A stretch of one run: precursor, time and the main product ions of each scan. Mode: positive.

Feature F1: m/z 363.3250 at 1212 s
#mz	int
71.0894	194
85.1056	191
89.0644	999
90.0686	41
90.9819	83
97.1063	45
99.1219	85
107.0759	76
113.1382	47
133.0925	485
151.1036	82
158.9717	80
177.1200	74
195.1317	130

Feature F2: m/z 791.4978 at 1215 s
#mz	int
791.4955	999

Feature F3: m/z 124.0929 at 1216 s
#mz	int
79.0586	39
122.1025	359
124.0931	999

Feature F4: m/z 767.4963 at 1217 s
#mz	int
79.0582	12
81.0736	14
84.0850	13
93.0750	13
102.0961	14
105.0749	13
113.1024	34
121.1068	12
131.0919	11
133.1084	12
226.9605	24
311.3073	16
368.3667	15
733.6316	47
734.6387	15
765.4807	36
767.4951	999

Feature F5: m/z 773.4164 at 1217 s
#mz	int
113.1016	50
226.9611	60
409.1905	173
455.1530	116
661.3247	167
662.3282	58
733.6319	32
773.4161	999

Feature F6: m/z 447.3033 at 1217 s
#mz	int
445.3812	368
447.3033	999

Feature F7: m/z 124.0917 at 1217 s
#mz	int
77.0427	37
83.0649	57
122.1026	334
124.0930	999

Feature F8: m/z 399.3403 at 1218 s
#mz	int
145.1077	35
173.1040	100
175.1203	38
191.1151	179
381.3292	98
397.3435	999

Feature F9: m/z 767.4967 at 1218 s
#mz	int
102.0962	12
113.1012	11
226.9601	10
311.3071	9
368.3669	14
733.6348	27
765.4802	17
767.4963	999

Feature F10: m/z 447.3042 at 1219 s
#mz	int
445.3819	179
447.3039	999

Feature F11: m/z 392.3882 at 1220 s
#mz	int
71.0893	104
85.1059	63
89.0644	722
90.0689	36
99.1221	47
107.0759	72
133.0923	393
151.1035	999
152.1074	80
169.2028	61
257.2574	38
319.2975	378
320.3010	93

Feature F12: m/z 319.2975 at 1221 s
#mz	int
71.0892	218
85.1055	217
89.0643	999
90.0679	37
99.1215	55
107.0764	39
113.1381	31
133.0930	150
151.1038	204

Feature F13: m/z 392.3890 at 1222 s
#mz	int
71.0895	119
85.1057	99
89.0644	785
90.0674	22
97.1064	18
99.1218	52
107.0758	50
113.1383	39
127.1542	26
133.0923	368
134.0954	22
151.1035	999
152.1069	77
169.2030	41
213.2306	29
257.2581	67
319.2971	417
320.3008	72

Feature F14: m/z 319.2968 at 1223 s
#mz	int
69.0739	32
71.0896	196
85.1061	164
89.0646	999
90.0679	49
107.0757	43
133.0923	156
151.1041	202

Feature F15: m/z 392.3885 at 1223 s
#mz	int
71.0894	111
85.1058	85
89.0644	744
90.0673	34
99.1220	56
107.0758	49
113.1379	44
133.0924	371
151.1036	999
152.1070	59
169.2024	66
213.2311	45
257.2577	42
319.2972	435
320.3012	78

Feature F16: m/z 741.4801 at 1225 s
#mz	int
67.0576	16
69.0374	11
85.0328	14
91.0593	14
93.0751	10
195.0108	23
489.2644	40
490.2673	11
491.2798	25
493.2948	26
741.4798	999

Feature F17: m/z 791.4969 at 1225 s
#mz	int
67.0580	9
69.0373	5
73.0328	7
79.0581	12
81.0375	5
85.0331	10
91.0587	27
93.0749	10
97.0336	11
101.0286	5
105.0748	12
489.2633	69
490.2678	17
543.3107	23
544.3165	6
791.4959	999

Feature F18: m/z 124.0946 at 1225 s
#mz	int
82.0691	39
83.0651	39
122.1023	347
124.0929	999

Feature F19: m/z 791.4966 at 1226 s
#mz	int
61.0319	7
67.0576	7
69.0372	9
73.0323	9
79.0584	18
81.0741	7
85.0332	9
91.0436	6
91.0588	25
93.0744	8
97.0336	14
101.0285	6
105.0750	14
489.2633	81
490.2661	22
543.3124	28
544.3151	8
791.4958	999

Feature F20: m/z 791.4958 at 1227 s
#mz	int
61.0319	6
67.0579	9
69.0373	7
73.0324	9
77.0425	5
79.0585	12
81.0743	6
85.0329	13
91.0590	23
93.0747	8
97.0335	14
101.0287	6
105.0753	15
131.0913	6
489.2635	82
490.2676	20
543.3123	24
544.3156	8
791.4958	999

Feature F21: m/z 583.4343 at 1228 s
#mz	int
91.0589	611
93.0746	545
105.0751	895
107.0908	489
119.0914	999
121.1072	570
131.0916	458
133.1075	473
142.0844	444
143.0920	706
145.1079	668
157.1084	736
169.1086	634
171.1245	507
173.1403	520
179.0935	459
181.1092	479
183.1250	667
193.1095	472
195.1252	600
197.1411	428
199.1571	485
207.1259	572
209.1415	747
221.1420	452
223.1578	427
275.1908	452
283.2175	579

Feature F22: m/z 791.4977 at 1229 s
#mz	int
61.0319	7
67.0580	9
69.0372	9
73.0326	11
77.0427	7
79.0586	16
81.0379	6
81.0740	8
85.0328	13
91.0590	25
93.0749	10
97.0335	14
101.0286	6
105.0753	15
131.0918	7
489.2642	71
490.2670	20
543.3129	26
544.3162	6
791.4962	999

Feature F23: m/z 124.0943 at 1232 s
#mz	int
83.0650	71
106.0708	37
122.1024	317
124.0931	999

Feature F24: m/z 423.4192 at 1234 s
#mz	int
58.9990	27
67.0577	30
69.0738	38
83.0904	23
95.0901	30
101.0476	43
115.0638	28
137.1395	43
283.2572	36
353.3177	122
353.3380	999
354.3217	36
354.3414	264
355.3366	38
423.4185	90

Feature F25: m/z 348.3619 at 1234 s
#mz	int
71.0893	88
85.1060	84
89.0644	437
99.1224	58
107.0758	999
108.0789	44
113.1381	53
169.2035	35
275.2697	306
276.2737	60

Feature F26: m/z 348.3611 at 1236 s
#mz	int
71.0898	86
85.1058	80
89.0645	359
90.0678	24
99.1218	34
107.0758	999
108.0790	45
113.1388	28
169.2034	24
275.2697	294
276.2731	53

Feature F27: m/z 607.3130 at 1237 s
#mz	int
389.1906	24
402.2000	26
403.2066	66
404.2128	43
405.2217	37
417.1860	44
417.2231	80
418.2292	51
419.2381	80
420.2428	30
430.1940	34
431.2029	153
431.2393	48
432.2081	82
432.2442	29
433.2153	29
433.2544	80
434.2589	34
445.2189	180
445.2540	27
446.2248	112
447.2332	72
459.2344	58
460.2409	52
461.2492	43
547.2897	52
605.4177	74
607.3128	999

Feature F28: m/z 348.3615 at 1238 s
#mz	int
71.0893	127
85.1057	125
89.0644	466
107.0759	999
169.2037	56
275.2697	259
276.2749	59

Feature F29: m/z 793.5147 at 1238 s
#mz	int
353.3172	87
354.3200	21
791.4968	81
793.5128	999

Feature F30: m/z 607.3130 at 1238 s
#mz	int
389.1901	23
402.1985	23
403.2064	59
404.2131	35
405.2214	35
416.2146	24
417.1859	43
417.2228	74
418.2290	51
419.2380	68
430.1944	24
431.2027	133
431.2387	37
432.2084	73
432.2447	28
433.2139	24
433.2542	72
434.2587	34
445.2187	161
445.2549	29
446.2249	102
447.2332	68
459.2347	50
460.2412	53
461.2484	41
547.2892	57
605.4181	36
607.3124	999

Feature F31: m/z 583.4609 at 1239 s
#mz	int
67.0581	320
81.0741	398
91.0591	687
93.0746	514
95.0907	479
105.0752	689
107.0910	413
109.1068	334
119.0913	769
121.1073	482
131.0918	489
133.1077	444
143.0923	395
145.1081	487
157.1084	463
169.1091	361
171.1245	389
173.1399	397
179.0934	317
183.1251	481
185.1409	343
195.1248	318
197.1414	336
199.1573	327
209.1417	463
283.2179	381
335.2719	390
583.4567	999

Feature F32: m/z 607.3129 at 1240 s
#mz	int
389.1900	25
403.2065	56
404.2123	35
405.2203	38
416.2146	23
417.1859	39
417.2221	67
418.2289	71
419.2374	91
420.2415	25
430.1940	32
431.2019	137
431.2381	46
432.2080	73
432.2433	26
433.2138	28
433.2540	89
434.2575	30
445.2183	190
445.2549	27
446.2242	125
447.2321	69
459.2342	50
460.2413	62
461.2487	48
547.2895	59
605.4175	36
607.3126	999

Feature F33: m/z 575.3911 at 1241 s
#mz	int
271.1787	72
293.1380	33
305.2234	83
327.2066	85
573.4562	96
575.3911	999

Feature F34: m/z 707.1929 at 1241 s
#mz	int
707.1923	999
707.5161	41

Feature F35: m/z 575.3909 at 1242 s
#mz	int
271.1779	48
293.1386	105
305.2238	49
327.2065	74
573.4556	143
575.3912	999

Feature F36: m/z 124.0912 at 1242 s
#mz	int
83.0647	59
106.0700	31
122.1025	310
124.0931	999

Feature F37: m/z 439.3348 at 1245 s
#mz	int
421.3244	31
437.3550	50
439.3347	999

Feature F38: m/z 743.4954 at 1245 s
#mz	int
195.0121	18
329.2558	260
330.2597	47
743.4944	999

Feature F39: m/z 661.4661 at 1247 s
#mz	int
109.1062	61
319.2394	77
341.2224	301
342.2241	71
359.2336	999
360.2369	204
361.2433	36
659.3109	95
661.4664	41

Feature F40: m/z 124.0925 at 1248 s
#mz	int
77.0433	39
83.0647	83
106.0704	35
122.1024	419
124.0931	999

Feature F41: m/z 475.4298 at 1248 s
#mz	int
417.3865	230
418.3880	76
473.3633	108
473.4131	229
475.4294	999

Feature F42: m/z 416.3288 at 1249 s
#mz	int
110.1020	34
138.0981	103
416.3293	999

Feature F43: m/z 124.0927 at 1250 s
#mz	int
82.0696	38
83.0650	53
106.0702	34
122.1023	387
124.0929	999

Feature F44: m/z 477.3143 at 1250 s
#mz	int
417.3860	121
418.3882	46
475.3919	27
475.4290	261
477.3143	999

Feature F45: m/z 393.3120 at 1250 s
#mz	int
110.1024	28
138.0973	49
156.1095	100
281.1843	79
393.3123	999

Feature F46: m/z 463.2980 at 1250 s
#mz	int
188.1736	48
363.2431	107
393.3131	53
407.2353	999
408.2371	307
461.3760	149
461.4114	56

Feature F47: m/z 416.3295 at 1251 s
#mz	int
110.1021	41
138.0979	115
416.3290	999

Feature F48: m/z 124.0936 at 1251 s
#mz	int
77.0422	30
82.0694	36
83.0647	38
106.0705	31
122.1023	310
124.0930	999

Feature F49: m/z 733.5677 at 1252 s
#mz	int
393.3121	65
733.5674	999

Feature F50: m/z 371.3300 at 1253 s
#mz	int
71.0892	112
83.0536	121
101.0648	328
111.0498	278
129.0609	999
130.0641	70
147.0718	110
369.2877	43
369.3114	95

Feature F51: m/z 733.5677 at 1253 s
#mz	int
226.9615	67
393.3121	959
394.3170	170
733.5681	999

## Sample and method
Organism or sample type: Pseudo-nitzschia multistriata
Mass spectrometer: Bruker Daltonics maXis series
Material: cell pellet endo-metabolites
Medium: artificial sea water
Dataset: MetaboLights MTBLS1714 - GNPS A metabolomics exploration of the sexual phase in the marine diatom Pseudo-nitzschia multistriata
